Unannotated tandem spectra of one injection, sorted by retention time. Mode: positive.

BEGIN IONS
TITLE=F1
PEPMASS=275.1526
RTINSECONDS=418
84.9573 10
102.0931 17
119.0136 11
127.0072 10
128.9992 13
151.1409 17
157.0982 11
173.0488 21
175.0273 11
175.0619 20
186.0603 11
189.0782 12
190.1399 10
199.0601 13
208.1088 12
215.0235 13
233.1012 11
239.1326 148
240.1372 42
241.1407 12
241.1633 13
241.9352 10
251.1170 10
257.1436 317
258.1462 65
259.1206 13
259.1693 16
275.1520 999
END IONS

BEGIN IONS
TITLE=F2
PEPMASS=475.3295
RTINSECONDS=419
145.0990 14
239.1318 126
240.1323 16
242.8456 15
245.0568 15
257.1417 206
261.0276 20
275.1523 999
275.2024 14
275.3343 31
276.1536 134
276.1849 31
276.3479 14
291.1458 14
293.1624 503
294.1693 34
295.1661 24
311.1775 39
325.1830 15
331.1780 13
344.1422 14
353.1270 13
383.0677 15
439.3026 13
454.2718 17
457.3266 21
473.3442 21
475.3322 19
END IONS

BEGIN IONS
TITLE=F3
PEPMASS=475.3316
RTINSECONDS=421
145.0975 17
170.9993 19
172.0215 18
197.0255 18
218.8874 17
239.1321 135
240.1262 24
241.1065 18
242.1177 20
251.0486 17
253.0041 18
257.1425 203
258.1468 85
264.9697 18
269.2822 17
275.1523 999
276.1579 72
277.1517 22
279.0470 18
279.1844 17
285.1721 17
293.1624 420
294.1671 87
311.1739 89
318.9788 18
391.2018 21
457.1251 20
473.3640 18
END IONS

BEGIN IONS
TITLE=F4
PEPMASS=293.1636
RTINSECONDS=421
98.9767 28
145.0107 18
156.8964 20
158.9279 19
176.1509 23
191.1420 18
203.0913 30
205.0736 19
215.0907 19
218.9794 23
237.1021 20
239.1339 156
240.1365 40
245.0742 23
257.1399 127
258.1492 27
275.1519 999
276.1610 119
293.1629 408
END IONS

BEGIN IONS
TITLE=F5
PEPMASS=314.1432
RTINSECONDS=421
95.0770 51
95.0900 41
100.9700 40
105.0350 32
149.0685 131
151.0201 49
162.0608 53
162.9656 38
167.0198 37
174.9865 52
189.0440 34
206.0704 36
207.1202 32
215.0323 33
216.9181 53
239.1301 92
240.1407 61
256.0998 38
257.1423 137
271.0986 94
275.1538 999
275.1957 35
276.1519 54
277.1431 32
279.1378 51
291.1247 37
293.1625 276
309.1335 31
END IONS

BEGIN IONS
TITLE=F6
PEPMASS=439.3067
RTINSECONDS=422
140.0146 38
143.0625 30
194.9232 33
195.0597 34
198.9028 36
223.1171 33
239.1268 65
240.1376 29
244.0744 58
248.0506 42
256.0483 31
257.1441 271
275.1505 999
276.1588 147
277.1588 32
293.1641 529
294.1678 121
295.1686 31
322.8859 33
335.1988 29
340.2227 28
355.2316 44
357.1238 28
370.0028 34
383.1436 34
383.1971 42
396.1936 29
437.1861 29
END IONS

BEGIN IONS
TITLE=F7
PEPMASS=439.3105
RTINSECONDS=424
110.0261 49
115.0412 65
125.1085 50
148.9695 45
153.0221 78
163.0010 50
169.9829 72
189.0469 49
197.0145 54
199.0013 47
220.9776 50
223.0403 86
226.9371 51
233.1165 44
239.1325 93
257.1416 234
266.2893 57
275.1542 999
276.1545 78
293.1637 260
294.1650 64
312.1729 72
317.1943 58
329.1983 50
384.1544 48
409.8862 48
420.1789 52
439.3089 45
END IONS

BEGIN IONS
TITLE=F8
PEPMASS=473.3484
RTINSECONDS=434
109.1028 83
112.0276 181
123.1159 73
131.0026 265
149.0119 337
167.0215 346
211.2029 119
217.1272 410
223.0497 638
224.0543 118
267.1617 227
280.9733 53
285.1674 218
285.2563 68
286.1853 70
303.1841 999
304.1872 125
307.1774 55
321.1925 287
322.2034 68
322.2316 210
322.7246 123
323.2270 88
359.2111 608
363.1982 67
377.2210 249
378.2276 63
395.2310 61
END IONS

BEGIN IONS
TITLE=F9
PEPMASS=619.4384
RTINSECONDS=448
102.9733 13
123.1227 13
139.0734 13
204.9807 13
221.1163 13
263.9933 13
287.9449 22
289.9396 19
293.1830 16
309.1802 17
311.1903 34
318.1086 12
327.1826 25
351.9718 22
393.9653 48
394.9670 14
413.9744 30
415.9787 40
430.0547 13
455.9886 43
457.9760 15
475.9910 41
477.9928 89
517.6953 15
540.0056 237
541.0006 38
558.0220 70
619.4369 999
END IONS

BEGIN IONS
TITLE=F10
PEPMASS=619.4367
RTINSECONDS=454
267.9412 21
274.9331 17
290.0099 21
291.9465 22
308.9975 19
329.9522 27
331.9560 28
349.9551 22
351.9620 47
353.9581 31
391.9674 16
393.9651 49
395.9632 16
413.9836 47
415.9710 62
426.3468 17
455.9922 55
457.9846 27
475.9969 59
477.9930 100
478.9847 19
536.5999 15
540.0081 252
544.3140 16
558.0244 130
559.0193 17
602.0056 17
619.4379 999
END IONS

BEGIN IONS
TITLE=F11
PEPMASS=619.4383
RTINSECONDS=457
168.0056 45
247.2078 66
287.9481 61
289.9651 50
290.9267 55
291.9385 92
309.9530 72
309.9934 46
311.9589 60
319.1910 82
331.9593 54
332.9345 49
333.9515 50
337.2021 100
351.9605 65
391.9811 76
393.9700 122
413.9759 68
415.9699 77
416.9653 42
455.9822 124
457.9749 59
476.0039 146
477.9879 281
540.0057 639
541.0109 46
558.0161 158
619.4363 999
END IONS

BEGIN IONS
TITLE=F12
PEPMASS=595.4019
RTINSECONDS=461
297.1392 11
301.2026 18
317.1785 776
318.1827 177
319.1921 28
335.1888 999
336.1924 185
337.1983 42
339.1867 12
353.2007 38
358.2145 10
END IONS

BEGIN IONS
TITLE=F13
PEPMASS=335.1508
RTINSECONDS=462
140.9828 190
143.0003 118
149.0102 192
153.9926 185
155.9887 105
157.0169 187
158.9929 100
163.0063 201
165.0045 153
167.0023 208
168.0002 114
168.9809 113
170.9955 255
174.9867 157
176.9853 226
177.0179 99
178.9812 104
185.0126 133
189.0038 371
191.0110 276
195.0074 117
201.0084 141
213.0339 124
257.1097 106
281.1017 129
317.1786 999
318.1870 176
333.1602 185
END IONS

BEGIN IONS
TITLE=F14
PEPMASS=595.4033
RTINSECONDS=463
143.9959 19
177.0006 14
193.0168 14
283.0989 14
283.1316 13
301.2000 20
302.1521 12
302.2032 12
317.1796 702
318.1837 82
319.1467 18
319.1818 37
323.1634 15
333.1759 15
335.1892 999
335.2601 17
336.1934 195
337.1252 11
337.2016 44
337.2349 16
339.1796 21
341.1804 15
344.1724 18
353.2115 29
368.1067 15
375.1920 19
388.1784 14
404.0374 16
END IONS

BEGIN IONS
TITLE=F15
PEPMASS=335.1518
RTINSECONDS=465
130.9975 140
140.9846 196
151.0038 180
152.0937 104
153.9892 104
157.0191 191
161.0137 120
168.9831 179
170.9953 330
174.9907 222
185.0119 257
186.9876 131
187.0029 151
189.0063 262
189.0347 150
201.0058 116
202.9996 117
211.0418 212
212.0289 108
215.0594 143
221.0766 111
223.0268 137
227.0516 153
267.0256 121
271.1161 104
279.0750 123
317.1779 999
318.1808 537
END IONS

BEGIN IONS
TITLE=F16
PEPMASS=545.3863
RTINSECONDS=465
140.0350 20
140.0662 28
163.9772 21
185.0393 26
207.0680 18
288.1130 19
315.7802 20
317.1792 670
317.3667 18
318.1838 136
331.2113 18
335.1904 999
335.2485 39
336.1912 230
337.2010 41
338.1969 18
338.2200 26
342.3269 22
344.6850 18
353.1964 40
354.2057 39
355.2276 20
358.2126 20
359.1720 21
427.1586 20
473.9883 18
490.4680 21
507.3520 18
END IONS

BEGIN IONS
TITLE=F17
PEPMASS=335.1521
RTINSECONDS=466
132.9956 110
134.9984 117
140.9825 301
143.0029 127
149.0083 157
150.9776 130
153.9916 189
156.9931 142
157.0160 236
161.0090 219
167.0001 145
169.0074 125
171.0036 180
174.9897 282
177.0181 135
179.0216 183
185.0094 262
185.0469 111
189.0010 306
191.0000 257
209.0965 168
225.0209 110
225.0391 147
229.0657 112
281.0992 140
317.1809 999
318.1836 163
331.1320 118
END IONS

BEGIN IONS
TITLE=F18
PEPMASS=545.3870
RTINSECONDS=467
140.0707 47
148.9706 19
155.0312 26
175.1507 22
184.0713 26
209.0921 22
217.1947 22
235.1353 23
264.2615 23
289.1705 23
302.2012 22
307.2038 21
317.1787 614
318.1843 123
319.1831 41
335.1877 999
335.2491 44
336.1896 178
337.1710 21
337.2025 34
353.2025 32
358.2047 32
371.0899 24
397.2960 20
406.3016 21
416.2839 31
437.7748 21
441.2582 22
END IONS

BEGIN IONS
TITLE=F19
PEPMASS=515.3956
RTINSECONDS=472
112.0280 441
113.0286 33
116.0799 33
131.0014 47
137.0185 38
149.0120 192
167.0221 161
181.0476 31
184.9519 44
186.0613 37
223.0482 999
224.0525 65
226.0416 31
230.9985 32
231.1430 310
233.1371 63
295.1931 63
296.2067 56
311.1889 42
313.2064 185
314.2696 37
331.2173 313
332.2195 35
350.2549 310
350.7620 62
387.2423 226
388.2473 64
405.2533 79
END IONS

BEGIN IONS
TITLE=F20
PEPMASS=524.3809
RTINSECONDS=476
108.9817 116
164.9863 126
166.9835 269
185.0014 143
189.0091 152
190.9922 140
192.9808 111
208.9970 263
223.0101 117
229.0375 123
239.2348 313
241.0192 256
259.0339 129
313.2755 912
347.1889 176
387.2047 319
402.2180 164
403.2133 481
404.2141 114
405.2127 999
406.2144 206
407.2085 266
408.2142 120
423.2220 210
425.2221 141
461.2352 304
463.2419 156
479.2537 246
END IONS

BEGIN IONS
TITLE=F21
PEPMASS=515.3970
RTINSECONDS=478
85.0679 69
95.0842 113
97.1009 82
112.0280 150
121.0347 124
130.9997 200
149.0116 75
167.0224 205
198.0417 68
223.0491 849
224.0588 79
231.1421 415
240.1464 115
295.1948 240
313.2028 245
313.2737 73
314.2114 111
317.1964 78
331.2147 999
332.2187 112
349.2247 131
350.2560 828
350.7590 197
351.2608 197
369.2327 95
387.2447 542
388.2484 153
405.2508 383
END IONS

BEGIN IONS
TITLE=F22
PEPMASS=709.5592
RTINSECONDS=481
149.1003 14
170.0484 10
184.0700 36
185.0758 13
233.0734 10
252.1597 11
332.2179 14
343.1918 30
349.2099 12
353.2671 999
354.2693 256
355.2758 34
361.1985 11
363.2676 14
365.1034 11
379.2817 853
380.2861 213
381.2956 20
412.3445 11
413.2249 12
463.2431 10
482.2525 13
495.2401 13
END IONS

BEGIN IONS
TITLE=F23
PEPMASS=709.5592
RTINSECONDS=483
133.0929 16
184.0734 131
186.9492 24
207.2191 20
213.0059 16
276.0035 17
313.2791 18
337.2123 25
339.2094 16
353.1369 16
353.2668 999
354.2722 105
363.2766 17
365.1058 26
377.3204 24
378.2702 24
379.2820 650
380.2833 133
381.2848 35
382.2871 19
383.2778 16
388.2426 18
395.1791 16
406.7797 24
507.3571 19
571.0188 17
624.0997 17
706.5269 17
END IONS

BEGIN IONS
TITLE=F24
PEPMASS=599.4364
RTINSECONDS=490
184.0708 11
227.2346 12
253.1015 14
297.1414 10
319.1975 275
320.1964 39
321.2341 23
337.2047 999
338.2090 198
339.2104 39
341.2036 11
355.2158 171
356.2179 45
502.3227 11
END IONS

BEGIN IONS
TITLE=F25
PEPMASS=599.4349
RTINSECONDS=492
93.0688 22
150.9857 23
151.0916 19
183.2079 30
184.0743 28
197.9467 22
228.2315 20
245.0955 17
284.0180 18
319.1961 434
320.2060 60
321.2191 50
325.2217 15
337.2055 999
338.2108 247
339.0125 15
339.2167 54
340.3072 15
341.1955 17
355.2156 313
356.2189 52
357.2501 40
511.3544 19
532.9747 16
END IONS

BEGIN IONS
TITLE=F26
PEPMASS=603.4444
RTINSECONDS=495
95.0849 35
163.9641 35
179.0364 38
185.0801 34
207.0530 31
224.0765 28
235.0096 45
264.2787 48
276.1218 28
280.9761 36
282.8327 28
319.1950 28
320.1947 36
321.7910 30
325.2167 150
326.2188 42
337.1120 36
338.2065 56
339.2048 43
339.2294 33
354.0941 35
356.2145 54
409.2679 39
541.7960 31
558.5956 35
585.8508 29
601.5444 29
603.4453 999
END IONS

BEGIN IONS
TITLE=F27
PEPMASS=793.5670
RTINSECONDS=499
143.0125 24
148.9821 15
164.0130 14
168.1820 16
184.0740 174
185.0771 21
186.0790 55
187.0807 20
189.0187 14
206.2112 18
265.2550 31
291.2389 14
304.0633 14
339.2828 15
341.1537 16
341.3128 25
354.3115 16
439.2363 14
466.1223 15
596.0345 15
603.5406 25
605.5484 180
606.5625 73
607.5651 20
616.6645 14
649.9474 16
791.6026 15
793.5680 999
END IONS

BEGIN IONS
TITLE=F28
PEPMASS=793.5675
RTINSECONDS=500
95.0834 26
109.0987 25
155.0072 24
158.9845 19
184.0746 233
185.0773 77
217.0140 22
250.1888 19
261.2254 20
263.1264 20
263.2431 22
266.1671 21
339.2888 31
341.3210 30
343.1577 18
352.2833 21
359.2000 21
377.0020 30
390.3156 30
409.0262 18
463.0849 18
567.4907 20
593.8978 25
604.5380 28
605.5468 215
606.5539 112
607.5645 27
793.5651 999
END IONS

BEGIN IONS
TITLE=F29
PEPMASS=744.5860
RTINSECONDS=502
89.0582 54
109.1058 117
111.1126 73
117.0954 87
121.1041 201
128.1494 61
133.0930 59
141.1264 57
155.0086 62
183.2216 63
184.0738 453
222.1398 95
227.2352 64
265.1591 67
265.2687 76
267.1776 76
288.9542 80
308.2938 83
309.1902 56
312.8119 54
337.1602 69
339.2895 127
461.5174 54
603.5312 208
604.5344 144
605.5516 999
606.5493 354
607.5617 101
END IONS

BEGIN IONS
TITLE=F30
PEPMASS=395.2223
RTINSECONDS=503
116.9832 266
130.9997 385
147.0101 154
148.9611 431
153.0237 171
156.9799 243
157.0153 179
158.9957 402
161.0100 161
170.9954 613
171.0284 160
173.0135 312
174.9886 982
176.9855 477
177.0061 418
179.0010 189
181.0506 229
184.9829 224
185.0117 332
187.0090 237
187.0244 271
189.0071 999
191.0066 475
199.0270 184
203.0218 300
349.1909 252
367.2021 394
369.1931 180
END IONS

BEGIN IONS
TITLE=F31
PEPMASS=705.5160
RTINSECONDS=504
86.0937 14
98.9859 22
144.9832 18
155.0348 17
158.9936 13
161.1006 18
184.0714 137
184.8653 15
185.0774 24
186.0775 14
205.1062 14
228.2377 14
271.1630 14
325.2026 14
335.9686 16
339.2936 20
389.2458 20
392.2069 16
441.9375 13
445.8497 16
491.4228 16
515.2160 20
545.5246 13
654.0295 14
681.3433 18
699.3347 17
701.3688 13
705.5117 999
END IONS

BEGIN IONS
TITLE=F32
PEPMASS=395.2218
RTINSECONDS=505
116.9744 256
139.9966 172
140.9837 241
148.9629 157
149.0109 203
156.9774 279
157.0179 333
158.9955 263
160.9901 216
167.0348 198
170.9969 577
173.0152 365
174.9903 999
175.0261 364
176.9869 490
177.0063 609
181.0519 284
184.9878 168
185.0186 152
187.0061 212
189.0067 908
191.0103 221
199.0240 230
203.0208 444
205.0338 210
209.0809 187
349.1928 178
369.1983 223
END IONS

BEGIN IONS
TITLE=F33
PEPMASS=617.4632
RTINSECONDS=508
125.9926 20
135.0926 16
144.0831 18
186.9832 18
221.0495 20
241.1261 21
311.3093 15
337.1254 18
337.2122 25
415.9808 24
422.0981 17
477.9722 21
479.3718 17
540.0035 58
548.1699 22
617.4632 999
END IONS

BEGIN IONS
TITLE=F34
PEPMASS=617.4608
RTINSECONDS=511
95.0859 21
103.0039 25
108.0828 23
119.0915 21
139.1178 18
172.9728 18
185.0091 21
189.0035 24
255.0753 28
263.1271 20
265.2483 21
269.0837 27
280.1030 19
285.0623 20
291.2313 20
333.2745 19
334.1251 25
336.1740 22
354.1975 137
355.1954 109
357.1927 20
405.2152 20
419.7922 20
475.9939 26
485.0926 23
540.0195 25
597.5526 29
617.4622 999
END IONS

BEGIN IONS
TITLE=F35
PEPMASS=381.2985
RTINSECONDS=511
131.0005 368
140.9849 172
143.0014 165
149.0099 246
153.0228 260
155.0174 137
156.9807 150
157.0166 301
159.0086 167
161.0112 158
169.0266 142
170.9956 464
171.0318 195
172.9906 168
174.9897 640
176.9832 179
181.0521 351
185.0118 595
187.0053 235
189.0059 999
190.9982 307
195.0661 153
199.0266 650
201.0206 186
203.0208 542
205.0196 260
213.0449 199
339.1759 142
END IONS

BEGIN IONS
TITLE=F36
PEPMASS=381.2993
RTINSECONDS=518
131.0009 359
140.9840 250
142.9803 226
143.0004 281
149.0111 305
153.0198 422
157.0117 381
161.0123 212
163.0227 270
167.0381 438
170.9947 522
171.0312 347
172.9895 204
174.9905 495
176.9849 351
181.0543 364
183.0462 207
184.9893 243
185.0134 999
186.0184 197
189.0070 943
191.0020 346
195.0673 200
199.0258 373
201.0206 204
203.0197 454
235.1034 187
381.2955 324
END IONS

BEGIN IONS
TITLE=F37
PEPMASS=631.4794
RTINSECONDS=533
120.0178 58
137.0943 50
181.1294 47
196.0654 50
213.9821 65
223.0627 57
264.2655 103
325.2161 59
328.9196 49
463.2710 49
535.6206 50
597.6580 52
631.4780 999
END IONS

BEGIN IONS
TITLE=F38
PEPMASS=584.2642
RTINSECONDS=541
184.0723 12
210.0898 18
212.1230 10
213.1014 14
224.1079 17
226.1098 15
227.1190 37
255.2360 10
257.1375 10
258.1051 15
269.1049 57
271.1060 35
271.1397 29
272.1105 11
286.1315 249
287.1387 35
297.1214 40
298.1310 28
299.1405 999
300.1438 200
301.1487 27
463.2076 10
483.2357 13
511.2335 19
525.2478 22
540.2369 10
569.2421 24
584.2629 51
END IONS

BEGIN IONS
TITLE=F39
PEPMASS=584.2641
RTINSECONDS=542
123.1196 10
149.1433 11
181.0493 12
185.0826 12
187.0300 11
211.0878 10
213.1020 14
226.1128 25
227.1176 41
228.1216 15
241.1306 12
256.1259 17
257.1259 15
258.1361 10
271.1062 26
271.1432 36
286.1320 204
287.1381 32
297.1208 11
298.1380 11
299.1399 999
299.1894 17
300.1430 203
301.1455 41
315.1390 10
335.1402 11
569.2411 19
584.2642 30
END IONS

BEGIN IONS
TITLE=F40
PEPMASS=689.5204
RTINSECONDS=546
138.0506 43
141.1588 59
184.0721 60
219.8802 59
220.9678 47
227.1323 70
229.2090 54
244.1025 51
254.0841 54
273.1657 56
287.1307 44
293.0829 47
308.9682 44
346.9078 57
372.0354 64
377.1119 43
390.2480 57
502.3139 54
504.3137 47
555.3488 55
601.3981 52
686.5618 65
687.4615 45
687.5438 108
689.5226 999
END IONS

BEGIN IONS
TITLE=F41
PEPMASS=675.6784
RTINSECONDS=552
97.1025 46
109.1039 42
111.0811 26
111.1168 36
121.1023 38
128.1071 54
135.1181 41
142.1206 28
149.1338 99
153.1309 35
156.1380 38
170.1518 26
177.1645 43
184.0731 762
184.1731 45
185.0771 46
191.1790 23
198.1879 32
226.2172 53
254.2462 29
268.2626 28
282.2777 35
303.3044 161
321.3188 320
322.3219 82
338.3428 999
339.3480 267
340.3475 31
END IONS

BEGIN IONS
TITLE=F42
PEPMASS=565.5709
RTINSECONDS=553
109.0996 120
134.1131 45
143.0871 82
145.1039 135
157.1012 61
170.1057 43
175.1493 49
183.1160 39
197.1394 41
201.1619 41
219.0734 37
235.1519 57
250.1716 39
276.0128 41
279.1350 45
281.2993 186
282.2814 999
283.2875 248
299.3112 205
300.3087 80
309.3289 113
310.3126 788
311.3158 236
327.3430 127
328.3395 113
365.1033 59
380.0122 41
547.3250 37
END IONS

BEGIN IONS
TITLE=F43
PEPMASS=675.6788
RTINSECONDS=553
97.0647 24
97.1016 28
107.0850 15
109.1021 23
111.0801 28
114.0904 15
121.1002 20
128.1044 21
135.1191 15
149.1324 22
153.1261 21
156.1378 16
163.1476 31
170.1533 20
184.0735 999
184.1685 17
185.0786 44
191.1798 27
195.1766 18
198.1845 25
209.1931 15
268.2636 25
303.3068 102
304.3093 16
321.3167 149
322.3175 27
338.3433 410
339.3464 120
END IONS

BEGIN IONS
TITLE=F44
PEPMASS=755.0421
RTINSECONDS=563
86.0991 41
108.0950 41
117.0825 35
119.0805 45
121.1036 69
157.1046 45
184.0745 999
186.1202 38
204.1550 59
294.3150 56
307.3022 47
361.2754 140
363.2825 35
364.2830 44
365.3056 35
367.3187 72
393.2930 36
445.2846 37
447.3006 72
487.3259 36
505.3423 96
570.5148 40
575.4901 37
611.5465 56
621.4228 91
694.5201 54
737.4950 64
753.5004 37
END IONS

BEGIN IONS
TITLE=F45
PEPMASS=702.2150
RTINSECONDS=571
135.1178 84
184.0740 739
223.0617 303
224.0642 74
225.0481 231
226.0445 74
262.2492 79
267.0167 97
281.0496 108
285.0115 595
287.0117 96
298.0802 77
299.0655 570
300.0611 185
301.0569 105
339.2884 99
341.0197 152
355.0703 999
356.0686 262
357.0654 217
359.0299 607
360.0301 253
361.0267 85
371.1031 240
373.0844 118
374.0874 74
429.0869 291
699.4562 99
END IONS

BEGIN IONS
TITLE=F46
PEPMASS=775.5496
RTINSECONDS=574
99.0808 55
115.0747 92
117.0883 108
175.1347 167
176.1416 42
184.0746 999
185.0796 88
233.1794 71
252.1943 48
265.2542 88
355.0717 42
371.2398 62
387.2896 53
393.0516 50
447.2885 96
482.3269 44
487.3148 47
505.3406 70
563.3782 146
621.4158 92
631.5955 49
632.5699 104
633.5790 245
634.5892 100
635.5869 43
679.4722 46
737.5002 57
773.5239 51
END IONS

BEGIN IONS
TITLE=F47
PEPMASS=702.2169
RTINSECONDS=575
155.0163 83
184.0747 768
223.0658 537
224.0653 101
225.0448 146
267.0018 109
268.9792 92
281.0496 114
285.0150 146
286.0070 96
297.0876 97
299.0628 866
300.0577 160
313.2779 124
337.1171 127
339.2939 230
341.0120 141
355.0695 999
356.0695 310
357.0760 217
359.0270 339
360.0292 154
361.0207 115
371.0995 152
372.1031 282
373.0785 121
384.3264 82
429.0922 227
END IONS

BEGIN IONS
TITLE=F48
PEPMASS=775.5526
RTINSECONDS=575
117.0943 108
118.0969 64
175.1375 207
184.0750 999
184.1075 80
215.1639 58
233.1771 176
277.1671 69
291.2216 65
313.2044 65
329.1958 55
331.2146 61
371.2410 59
389.2545 189
390.2781 94
446.2735 76
447.2995 117
448.2926 63
505.3259 102
563.3784 164
620.3992 81
621.4151 129
631.5731 169
632.5717 213
633.5765 220
634.5802 73
679.4558 95
737.5044 59
END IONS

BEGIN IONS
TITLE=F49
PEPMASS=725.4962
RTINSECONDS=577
79.0695 301
115.0837 345
157.1179 822
157.1412 359
158.1234 310
175.1319 463
198.1219 269
203.1299 655
223.0171 324
233.1756 298
234.1870 278
235.2386 275
261.1715 365
297.2056 298
367.3172 252
392.3796 316
403.2242 287
417.2385 304
429.2915 414
475.2888 999
533.2701 237
533.3439 761
569.4559 243
591.3762 460
592.3807 374
649.4152 478
650.4209 504
704.9728 237
END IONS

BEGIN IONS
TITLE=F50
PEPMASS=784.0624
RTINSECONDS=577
86.0973 13
115.0780 19
117.0884 14
125.0012 35
136.0881 11
175.1368 15
184.0735 999
185.0780 38
234.1768 11
331.2189 12
389.2505 32
392.2998 10
445.2752 17
447.2885 41
505.3394 36
506.3344 29
591.3759 15
601.5202 24
603.5305 37
621.4267 25
631.4225 10
678.4391 14
679.4721 23
680.4766 13
736.5167 12
737.5049 18
END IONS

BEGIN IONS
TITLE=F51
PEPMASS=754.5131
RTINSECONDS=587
87.0455 999
99.0833 243
117.0929 269
124.9983 233
143.0851 173
159.1376 402
184.0751 420
203.1270 214
203.1783 208
215.1625 151
261.1705 312
316.6992 181
331.2810 140
361.2766 497
417.2639 271
468.3367 146
474.2748 253
475.2891 328
476.2826 143
533.3309 439
591.3729 442
592.3711 168
649.4169 430
675.4703 168
707.4572 306
708.4567 141
709.5093 158
734.0289 151
END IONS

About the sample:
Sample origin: Homo sapiens
Acquired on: maXis
Sample: extract: methanol-water (4:1); material: breast milk; method: positive ESI, C18 RP-UPLC, maXis Impact, 5 uL injection; clinical group: healthy
Repository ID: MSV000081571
